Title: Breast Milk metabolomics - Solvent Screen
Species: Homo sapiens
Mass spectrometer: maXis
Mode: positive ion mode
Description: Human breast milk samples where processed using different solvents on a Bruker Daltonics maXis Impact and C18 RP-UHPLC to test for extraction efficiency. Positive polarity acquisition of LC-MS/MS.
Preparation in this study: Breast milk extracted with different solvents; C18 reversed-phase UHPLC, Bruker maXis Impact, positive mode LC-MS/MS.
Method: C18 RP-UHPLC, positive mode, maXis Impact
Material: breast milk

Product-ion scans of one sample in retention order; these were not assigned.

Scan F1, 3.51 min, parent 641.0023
148.084 (31), 210.923 (28), 368.906 (31), 409.872 (26), 457.982 (43), 472.396 (36), 477.864 (29), 504.820 (27), 511.726 (29), 525.410 (31), 526.951 (28), 539.995 (26), 602.017 (100), 639.194 (34)

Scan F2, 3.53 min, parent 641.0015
129.106 (44), 140.070 (37), 153.072 (44), 283.138 (37), 323.954 (38), 363.933 (43), 430.851 (37), 479.796 (47), 492.237 (41), 506.728 (51), 539.999 (42), 563.819 (38), 566.783 (43), 602.015 (100)

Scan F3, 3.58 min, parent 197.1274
120.953 (30), 124.114 (13), 133.994 (13), 134.940 (12), 136.933 (19), 138.955 (70), 156.966 (72), 157.959 (16), 163.968 (12), 174.973 (100), 175.970 (28), 176.980 (39), 192.984 (31), 194.988 (15)

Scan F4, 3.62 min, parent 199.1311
74.004 (14), 120.953 (28), 127.075 (13), 138.038 (15), 138.955 (39), 140.959 (46), 156.963 (95), 158.969 (34), 160.126 (17), 174.977 (100), 175.024 (15), 175.977 (38), 176.978 (27), 194.990 (34)

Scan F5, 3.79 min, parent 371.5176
120.976 (52), 212.978 (45), 229.916 (53), 245.935 (66), 247.933 (100), 285.948 (47), 289.937 (59), 297.989 (97), 318.881 (44), 331.952 (62), 334.927 (48), 353.953 (61), 355.953 (51), 361.850 (46)

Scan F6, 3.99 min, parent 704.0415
360.913 (10), 388.318 (9), 434.531 (10), 442.828 (9), 469.493 (17), 486.814 (9), 506.728 (9), 539.925 (11), 546.002 (9), 558.841 (11), 588.322 (9), 622.035 (11), 644.012 (100), 645.011 (35)

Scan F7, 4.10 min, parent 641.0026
259.147 (27), 290.926 (24), 361.306 (23), 378.923 (24), 421.813 (25), 426.324 (25), 457.370 (26), 464.797 (24), 504.811 (25), 530.470 (23), 555.786 (25), 575.228 (23), 581.409 (28), 602.029 (100)

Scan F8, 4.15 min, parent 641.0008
110.076 (33), 263.766 (27), 292.356 (32), 330.914 (29), 376.408 (29), 435.970 (28), 446.871 (28), 452.245 (30), 476.145 (33), 513.796 (32), 530.814 (28), 540.001 (34), 540.304 (29), 602.019 (100)

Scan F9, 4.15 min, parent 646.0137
328.219 (9), 349.026 (9), 398.859 (9), 431.380 (12), 447.329 (9), 452.976 (9), 454.344 (9), 470.807 (10), 470.859 (9), 474.429 (9), 491.800 (9), 529.386 (10), 539.754 (9), 644.007 (100)

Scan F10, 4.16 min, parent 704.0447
187.138 (11), 318.195 (11), 389.855 (12), 475.785 (10), 510.139 (12), 556.353 (12), 559.772 (11), 560.873 (11), 574.742 (11), 599.226 (11), 602.016 (11), 608.235 (11), 644.010 (100), 645.012 (19)

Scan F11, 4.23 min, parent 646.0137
173.123 (11), 187.170 (13), 338.266 (11), 369.843 (10), 392.867 (11), 436.863 (11), 448.389 (10), 478.125 (13), 480.741 (17), 548.178 (12), 567.161 (10), 578.848 (11), 644.008 (100), 646.012 (11)

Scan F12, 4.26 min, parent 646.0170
197.131 (9), 335.767 (9), 369.831 (9), 396.908 (9), 440.377 (12), 471.893 (9), 473.420 (12), 490.307 (9), 510.831 (9), 521.789 (10), 538.240 (10), 632.237 (12), 644.006 (100), 646.022 (17)

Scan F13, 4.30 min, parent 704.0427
225.160 (10), 348.228 (10), 363.872 (12), 410.850 (9), 451.382 (11), 465.817 (11), 477.808 (14), 495.484 (10), 503.144 (10), 530.791 (11), 545.728 (10), 628.349 (9), 644.011 (100), 645.019 (27)

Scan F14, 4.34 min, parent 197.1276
120.957 (13), 134.939 (18), 138.951 (60), 141.074 (12), 142.986 (13), 153.966 (13), 156.964 (25), 164.958 (17), 170.963 (12), 174.972 (100), 175.970 (19), 176.979 (15), 192.977 (14), 195.077 (12)

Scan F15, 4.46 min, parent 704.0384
86.095 (13), 387.879 (11), 441.375 (11), 451.323 (11), 488.227 (17), 538.347 (14), 542.751 (16), 547.485 (12), 570.757 (11), 574.409 (12), 602.013 (13), 644.011 (100), 644.143 (11), 645.013 (17)

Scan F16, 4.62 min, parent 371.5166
156.110 (43), 186.921 (49), 195.813 (44), 212.920 (59), 248.964 (45), 265.911 (44), 288.925 (44), 289.897 (45), 330.893 (47), 331.211 (48), 331.949 (44), 332.936 (58), 353.954 (55), 355.954 (100)

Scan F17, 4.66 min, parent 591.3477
117.071 (5), 155.086 (4), 218.110 (7), 233.132 (18), 234.135 (5), 278.190 (100), 279.195 (19)

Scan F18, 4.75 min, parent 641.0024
136.080 (56), 290.981 (60), 412.104 (71), 424.111 (59), 430.855 (62), 436.124 (69), 446.190 (74), 467.823 (57), 486.836 (56), 509.305 (58), 511.159 (60), 513.837 (60), 530.122 (56), 602.030 (100)

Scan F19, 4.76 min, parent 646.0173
101.069 (10), 102.058 (11), 134.070 (13), 143.119 (9), 290.893 (10), 382.966 (10), 414.836 (10), 423.014 (10), 444.068 (10), 502.192 (11), 509.883 (10), 536.121 (10), 622.019 (9), 644.007 (100)

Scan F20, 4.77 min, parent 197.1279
116.019 (13), 124.113 (11), 137.091 (10), 138.949 (52), 141.114 (12), 143.031 (11), 156.962 (75), 157.005 (10), 158.970 (22), 165.010 (11), 165.061 (12), 174.973 (100), 175.973 (14), 192.982 (21)

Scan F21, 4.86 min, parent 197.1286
84.957 (14), 124.113 (11), 125.079 (13), 138.952 (20), 152.950 (11), 154.089 (11), 156.963 (74), 171.029 (12), 174.974 (100), 175.973 (22), 176.972 (18), 179.972 (11), 192.983 (28), 194.909 (18)

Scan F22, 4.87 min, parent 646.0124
216.122 (10), 394.362 (9), 396.822 (9), 426.846 (10), 432.794 (9), 444.081 (9), 448.191 (9), 472.180 (9), 474.420 (10), 548.769 (10), 549.328 (12), 563.258 (10), 564.768 (10), 644.011 (100)

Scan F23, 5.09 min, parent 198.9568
75.943 (8), 98.058 (7), 111.019 (8), 119.047 (9), 138.951 (39), 138.969 (11), 156.963 (44), 157.972 (8), 158.966 (10), 161.006 (8), 170.962 (11), 174.973 (100), 175.974 (12), 192.984 (9)

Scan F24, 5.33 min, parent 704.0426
229.091 (8), 330.650 (9), 373.860 (9), 422.806 (8), 483.242 (9), 534.112 (8), 544.758 (10), 574.756 (8), 600.725 (8), 627.019 (9), 644.010 (100), 645.015 (21), 646.037 (12), 648.459 (8)

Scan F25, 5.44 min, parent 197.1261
78.984 (14), 105.066 (12), 106.986 (11), 116.939 (12), 122.948 (17), 138.954 (22), 156.963 (59), 158.967 (16), 170.961 (16), 174.972 (100), 176.975 (10), 176.996 (10), 179.037 (11), 192.980 (21)

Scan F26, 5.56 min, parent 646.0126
200.120 (12), 383.974 (12), 423.428 (13), 436.818 (13), 444.843 (14), 451.247 (14), 460.449 (15), 470.807 (14), 471.338 (12), 475.269 (12), 489.308 (12), 489.819 (12), 529.765 (13), 644.008 (100)

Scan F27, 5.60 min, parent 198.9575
91.058 (12), 122.951 (15), 138.951 (40), 140.960 (11), 142.027 (11), 150.964 (12), 151.038 (12), 156.961 (41), 157.962 (15), 158.956 (12), 174.973 (100), 176.967 (13), 187.957 (12), 192.981 (29)

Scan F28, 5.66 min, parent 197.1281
128.067 (12), 137.077 (11), 138.063 (11), 138.953 (31), 156.963 (84), 161.011 (11), 165.021 (12), 170.959 (11), 174.972 (100), 175.973 (21), 176.984 (20), 179.973 (23), 182.075 (13), 192.983 (11)

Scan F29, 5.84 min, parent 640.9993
167.798 (73), 217.958 (49), 289.011 (85), 300.840 (49), 306.904 (55), 312.905 (50), 332.924 (61), 426.838 (50), 444.806 (50), 455.866 (51), 487.815 (57), 528.755 (52), 602.023 (100), 626.253 (52)

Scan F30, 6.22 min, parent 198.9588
84.961 (15), 96.937 (14), 105.953 (18), 107.052 (14), 138.952 (25), 141.935 (14), 141.968 (14), 156.961 (51), 158.968 (18), 174.974 (100), 175.967 (16), 176.981 (25), 192.983 (17), 194.913 (14)
